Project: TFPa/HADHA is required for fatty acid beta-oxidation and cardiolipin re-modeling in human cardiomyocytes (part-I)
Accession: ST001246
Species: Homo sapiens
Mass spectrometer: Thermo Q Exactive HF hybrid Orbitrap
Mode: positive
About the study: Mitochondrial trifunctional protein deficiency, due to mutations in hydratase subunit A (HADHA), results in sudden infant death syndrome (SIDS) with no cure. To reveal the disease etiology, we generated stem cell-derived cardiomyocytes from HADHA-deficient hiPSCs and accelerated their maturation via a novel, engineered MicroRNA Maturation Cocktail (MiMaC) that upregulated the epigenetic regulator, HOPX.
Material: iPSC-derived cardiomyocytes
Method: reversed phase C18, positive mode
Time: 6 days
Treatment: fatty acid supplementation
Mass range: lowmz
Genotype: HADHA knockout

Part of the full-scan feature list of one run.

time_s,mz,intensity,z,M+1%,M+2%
70,188.128,1.9e5,-,-,-
71,350.230,8.8e5,1,19,-
71,372.285,5.4e5,1,19,-
71,415.353,3.6e5,1,31,-
71,356.316,2.6e5,1,36,-
71,135.080,2.4e5,-,-,-
71,343.332,2.0e6,1,19,-
71,282.279,1.8e6,1,15,-
71,320.256,9.8e5,-,-,-
71,345.347,5.9e5,1,20,-
71,234.146,3.1e5,-,-,-
71,211.157,2.0e5,-,-,-
72,182.154,1.7e6,1,12,-
72,212.165,1.1e6,1,12,-
72,210.149,8.5e5,-,-,-
72,492.368,6.6e5,1,34,-
72,530.287,6.3e5,1,30,-
72,250.141,5.6e5,-,-,-
72,247.227,3.6e5,-,-,-
72,193.122,3.2e5,-,-,-
72,214.105,2.4e5,-,-,-
72,228.159,2.3e5,-,-,-
72,165.127,2.2e5,-,-,-
72,147.117,1.9e5,-,-,-
72,430.352,1.1e6,1,23,-
72,383.363,3.4e5,-,-,-
72,340.184,2.0e5,-,-,-
73,446.324,2.6e5,1,16,-
74,488.274,1.9e6,1,24,7
74,510.257,9.2e5,1,25,-
74,568.215,2.6e5,-,-,-
74,496.339,1.5e6,1,26,-
75,172.133,1.9e6,1,11,-
75,188.128,3.0e5,-,-,-
75,299.258,2.7e5,-,-,-
75,436.342,2.6e5,1,36,-
75,372.286,2.1e5,-,-,-
75,350.230,1.9e5,-,-,-
76,282.279,4.3e5,1,11,-
76,339.300,4.2e5,1,28,16
76,281.248,3.2e5,1,18,-
76,155.107,2.9e5,-,-,-
76,420.308,1.9e5,-,-,-
77,474.358,6.2e5,1,33,-
77,593.453,3.1e5,1,62,-
78,342.311,1.7e6,1,14,-
78,263.237,9.6e5,1,22,-
78,156.138,9.3e5,1,10,-
78,412.342,5.5e5,1,26,-
78,336.230,5.4e5,1,18,-
78,124.087,4.2e5,1,8,-
78,617.522,2.8e5,1,43,-
79,385.379,1.8e6,1,24,-
79,399.394,6.3e5,1,28,-
79,357.322,5.0e5,-,-,-
79,325.228,4.6e5,-,-,-
79,371.363,3.9e5,1,22,-
79,308.295,2.5e5,-,-,-
79,245.226,2.3e5,-,-,-
79,356.327,1.9e5,-,-,-
79,327.152,3.8e5,-,-,-
80,302.305,6.8e5,1,24,-
80,324.288,2.9e5,-,-,-
81,576.280,2.1e5,-,-,-
81,518.321,9.5e5,1,20,-
81,371.327,2.1e5,-,-,-
82,489.366,1.9e5,-,-,-
82,522.355,1.4e6,1,28,-
83,375.321,6.2e5,1,26,-
83,200.164,2.8e5,-,-,-
83,332.331,1.8e6,1,23,-
83,330.337,2.4e5,-,-,-
83,454.292,2.4e5,-,-,-
84,220.934,2.5e5,-,-,-
84,278.893,2.4e5,-,-,-
86,446.324,5.1e5,-,-,-
86,425.318,3.8e5,-,-,-
86,141.000,2.5e6,1,8,7
86,214.102,6.5e5,-,-,-
87,163.133,2.8e6,-,-,-
87,166.097,5.6e5,-,-,-
87,407.124,2.4e5,-,-,-
87,422.324,6.9e5,1,31,-
87,288.922,2.3e5,-,-,-
87,278.248,3.9e5,-,-,-
87,167.013,2.1e5,-,-,-
88,198.177,2.7e5,-,-,-
88,214.180,1.3e6,1,11,-
89,374.301,2.4e6,-,-,-
89,194.115,2.4e6,1,7,-
89,228.232,2.3e6,1,15,-
89,188.128,2.0e6,1,12,-
89,155.107,2.0e6,1,9,-
89,152.107,1.6e6,1,11,-
89,142.123,1.5e6,1,9,-
89,431.384,1.2e6,1,29,-
89,125.096,1.1e6,-,-,-
89,347.290,9.6e5,1,19,-
89,312.253,9.5e5,1,27,-
89,368.220,9.4e5,1,25,-
